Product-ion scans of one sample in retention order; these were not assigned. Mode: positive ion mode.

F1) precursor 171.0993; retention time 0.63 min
171.099	100
130.017	44
148.028	12
148.018	10
102.022	6
97.008	6
120.033	5
107.001	4
88.953	3
120.024	2
124.974	2
111.044	2
153.033	2
153.055	2

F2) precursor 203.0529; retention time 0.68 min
203.053	100
185.094	8
144.066	7
116.071	6
97.029	5
83.050	5
161.096	5
129.102	4
126.056	4
99.044	4
127.076	4
171.065	4
114.055	4
80.948	4

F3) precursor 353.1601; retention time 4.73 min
335.151	100
353.165	90
317.139	87
289.144	73
271.133	68
229.122	60
335.113	47
289.109	45
215.107	44
243.138	44
173.096	43
307.118	42
299.128	40
201.092	40

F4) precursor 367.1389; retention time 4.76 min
367.144	100
349.130	67
303.124	63
331.155	54
349.168	49
321.135	45
285.149	43
331.118	43
257.117	39
229.123	38
275.129	35
285.113	34
243.101	34
215.107	33

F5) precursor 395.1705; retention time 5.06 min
377.162	100
359.150	90
395.173	88
331.155	73
313.144	66
317.141	52
271.133	49
243.138	45
285.149	44
378.160	43
257.117	42
289.144	39
299.129	38
253.123	36

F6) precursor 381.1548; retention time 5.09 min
363.145	100
381.157	87
317.139	84
349.095	83
345.133	69
299.128	61
271.133	59
335.148	58
345.171	53
229.122	49
289.144	46
257.117	44
243.138	40
349.138	40

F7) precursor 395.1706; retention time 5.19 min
331.155	100
377.161	92
395.174	88
359.150	79
313.144	79
285.149	67
271.133	55
317.140	54
215.107	40
341.139	40
349.166	39
257.118	38
229.122	37
377.122	36

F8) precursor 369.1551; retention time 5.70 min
305.139	100
351.141	96
287.128	75
333.133	74
333.170	72
259.132	69
203.107	68
245.118	62
273.113	60
217.123	60
334.135	55
227.108	54
119.086	51
369.150	51

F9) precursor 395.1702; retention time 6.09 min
395.167	100
331.154	78
377.157	75
359.149	53
349.165	41
285.149	41
313.144	41
317.139	40
299.128	40
271.133	39
229.123	33
289.144	32
243.138	32
359.187	31

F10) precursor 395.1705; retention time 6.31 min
395.165	100
331.154	75
377.157	71
285.149	52
317.139	47
119.086	46
271.133	45
359.150	44
313.144	44
359.185	44
243.138	43
289.144	40
173.096	38
349.164	37

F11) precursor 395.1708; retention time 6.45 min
395.165	100
377.157	78
331.154	76
359.147	61
317.139	55
271.134	53
285.149	53
313.144	52
299.128	50
377.202	45
313.180	43
359.186	41
229.122	41
331.191	41

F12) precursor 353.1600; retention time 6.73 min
353.158	100
335.149	41
335.185	35
317.175	34
289.144	34
307.154	33
229.123	31
289.180	31
275.128	30
215.108	29
317.139	29
121.065	26
187.112	26
201.127	26

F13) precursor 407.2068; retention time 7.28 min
389.199	100
371.186	83
343.192	65
329.175	62
95.086	57
107.086	55
119.086	54
95.049	53
283.169	53
389.158	51
311.165	51
171.117	50
187.112	49
159.117	49

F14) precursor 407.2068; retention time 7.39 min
389.200	100
329.175	62
121.101	57
371.185	54
119.086	53
133.101	50
95.086	49
107.086	46
109.065	43
173.097	42
343.192	42
347.186	42
159.117	41
269.154	41

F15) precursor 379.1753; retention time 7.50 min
379.172	100
361.165	61
361.203	46
315.160	46
343.154	38
107.086	36
269.154	33
301.144	32
333.170	31
255.140	31
287.165	31
315.196	31
343.191	30
109.065	29

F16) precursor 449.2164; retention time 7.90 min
449.221	100
119.085	18
109.065	14
149.096	13
121.101	13
95.086	13
123.081	13
159.117	12
81.070	12
151.076	12
133.101	12
107.086	12
93.070	12
105.070	12

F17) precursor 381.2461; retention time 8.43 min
381.248	100
121.101	26
95.086	26
133.102	22
93.070	22
81.070	21
119.086	21
107.086	21
161.096	17
105.070	16
109.101	14
131.086	14
145.101	13
109.065	12

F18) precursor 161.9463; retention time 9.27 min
121.065	100
134.061	87
133.065	81
121.029	67
120.090	61
134.071	60
105.071	53
86.031	50

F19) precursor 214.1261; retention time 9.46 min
102.001	100
214.126	54

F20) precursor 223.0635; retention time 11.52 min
223.064	100
163.112	12
149.023	11
164.082	11
177.113	11
121.102	8
103.076	8
107.085	8
133.101	7
177.091	7
205.122	6
91.057	6
81.070	6
124.087	5

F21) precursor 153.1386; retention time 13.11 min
153.139	100
89.002	37
112.018	31
98.007	13
117.959	11
101.011	8
135.970	7
140.975	4
100.014	4
79.997	3
88.004	2
118.968	2
111.020	1

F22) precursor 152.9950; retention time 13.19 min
89.002	100
112.018	70
111.968	59
98.007	44
129.979	30
117.960	30
100.014	19
135.970	18
88.004	14
88.952	13
140.976	11
101.011	10
152.995	8
79.997	6

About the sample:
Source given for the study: environmental samples
Mass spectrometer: Q Exactive
Material: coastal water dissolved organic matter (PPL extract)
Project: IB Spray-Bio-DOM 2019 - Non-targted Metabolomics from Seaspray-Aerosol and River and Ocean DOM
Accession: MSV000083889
